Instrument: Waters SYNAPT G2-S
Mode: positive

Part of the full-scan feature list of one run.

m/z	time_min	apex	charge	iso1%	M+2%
623.382	9.92	3.9e2	-	-	-
121.065	9.92	3.6e2	-	-	-
631.389	9.92	3.4e2	-	-	-
331.224	9.94	1.8e3	-	-	-
391.224	9.94	1.8e3	-	-	-
652.337	9.94	1.5e3	2	63	-
265.252	9.94	1.4e3	-	-	-
221.154	9.94	1.4e3	-	-	-
619.858	9.94	1.2e3	2	75	-
658.508	9.94	1.2e3	1	39	-
663.462	9.94	1.2e3	1	49	-
479.186	9.94	9.8e2	-	-	-
627.847	9.94	9.5e2	2	84	-
617.382	9.94	8.8e2	2	78	-
630.324	9.94	8.5e2	-	-	-
271.154	9.94	7.7e2	-	-	-
385.197	9.94	7.3e2	-	-	-
660.324	9.94	6.6e2	-	-	-
622.336	9.94	6.2e2	-	-	-
401.171	9.94	4.8e2	-	-	-
394.301	9.94	3.4e2	-	-	-
635.411	9.96	1.5e3	1	36	-
598.347	9.96	8.7e2	-	-	-
550.430	9.96	8.7e2	-	-	-
688.360	9.96	4.6e2	-	-	-
175.148	9.96	3.8e2	-	-	-
614.482	9.98	2.4e3	1	41	-
191.179	9.98	1.3e3	-	-	-
209.190	9.98	1.2e3	-	-	-
553.430	9.98	5.5e2	-	-	-
241.215	9.98	4.9e2	-	-	-
410.282	9.98	3.6e2	-	-	-
575.412	9.99	2.7e3	1	34	-
570.457	9.99	2.5e3	1	40	-
425.215	9.99	1.1e3	-	-	-
639.944	9.99	3.8e2	-	-	-
589.844	9.99	3.6e2	-	-	-
218.106	9.99	3.4e2	-	-	-
251.163	9.99	3.3e2	-	-	-
187.125	9.99	3.0e2	-	-	-
